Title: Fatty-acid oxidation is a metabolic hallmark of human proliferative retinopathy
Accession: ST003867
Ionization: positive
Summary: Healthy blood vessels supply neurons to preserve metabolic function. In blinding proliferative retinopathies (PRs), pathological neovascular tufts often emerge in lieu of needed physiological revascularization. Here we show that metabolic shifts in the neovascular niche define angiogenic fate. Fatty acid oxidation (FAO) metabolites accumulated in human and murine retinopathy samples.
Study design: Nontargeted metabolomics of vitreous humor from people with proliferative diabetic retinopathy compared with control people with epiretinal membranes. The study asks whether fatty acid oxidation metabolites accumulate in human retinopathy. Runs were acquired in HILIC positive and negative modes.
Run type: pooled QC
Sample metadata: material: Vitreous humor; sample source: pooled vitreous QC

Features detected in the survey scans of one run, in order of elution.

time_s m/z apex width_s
148 259.154 9.8e4 3
149 73.065 8.8e5 5
149 230.175 5.6e5 3
149 218.154 4.0e5 3
149 210.149 2.6e5 5
149 387.274 2.5e5 5
149 139.042 1.8e5 5
149 343.188 1.6e5 3
149 229.082 1.5e5 5
149 228.160 1.5e5 5
149 203.091 1.1e5 10
149 230.084 9.5e4 2
149 207.159 1.2e6 5
149 186.149 4.8e5 8
149 131.107 3.7e5 5
149 475.172 8.9e4 5
150 223.115 4.2e5 5
150 174.051 1.2e5 6
150 244.227 9.7e4 4
151 210.061 3.0e5 17
151 152.143 8.8e4 5
151 181.122 3.1e5 6
151 398.093 1.2e5 5
151 163.112 1.1e5 10
151 170.154 1.1e5 6
151 227.212 1.1e5 7
151 180.138 1.1e5 7
151 80.948 8.7e4 8
152 85.076 4.0e5 2
152 216.159 3.7e5 6
152 176.128 1.9e5 4
152 384.077 1.2e6 7
152 156.102 1.3e5 7
153 242.175 2.2e5 6
153 424.363 8.8e4 13
153 159.030 1.6e5 13
153 172.129 1.0e5 4
153 214.084 1.0e5 10
154 366.067 9.5e5 7
154 102.091 2.9e5 9
154 381.311 1.0e5 34
154 370.295 9.7e4 8
155 137.096 1.0e6 9
155 217.191 1.8e5 7
155 71.049 1.7e5 9
155 194.115 1.6e5 9
156 173.117 1.1e6 8
156 119.086 8.3e5 18
156 127.112 3.0e5 10
156 540.084 1.6e5 7
156 217.144 1.5e5 8
156 385.081 1.5e5 7
156 228.087 1.0e5 12
157 184.133 3.2e5 9
157 181.053 4.5e5 10
157 221.003 2.1e5 9
157 365.106 1.9e5 13
157 163.042 1.7e5 9
157 308.010 1.1e5 20
157 240.159 9.1e4 16
158 389.033 3.7e5 9
158 361.140 1.1e5 16
158 171.145 8.7e4 4
158 154.123 1.1e5 10
159 123.080 3.2e5 3
159 193.097 1.1e5 8
159 144.982 3.5e5 10
159 199.021 3.3e5 8
159 105.034 2.9e5 10
159 180.065 2.7e5 11
159 89.071 1.1e5 19
159 214.085 1.1e5 17
159 215.089 9.4e4 5
159 99.055 9.0e4 8
160 371.022 2.0e5 7
160 188.067 5.6e5 9
160 146.980 1.5e5 8
161 321.131 1.1e6 6
161 196.061 1.7e5 13
161 181.159 9.8e4 10
162 389.012 4.4e5 9
162 276.999 2.3e5 8
162 192.050 6.9e5 14
162 216.196 5.7e5 7
162 174.040 3.3e5 15
162 158.118 3.3e5 17
162 388.049 1.4e5 9
162 547.055 1.2e5 9
162 280.264 1.1e5 8
163 351.056 1.1e6 12
163 333.045 1.1e5 8
164 153.091 8.2e5 12
164 245.174 1.7e5 8
164 266.102 1.4e5 17
164 142.123 1.5e6 11
164 188.128 1.2e6 11
164 152.107 7.3e5 11
164 124.112 7.0e5 10
164 125.096 5.8e5 14
164 121.028 4.8e5 12
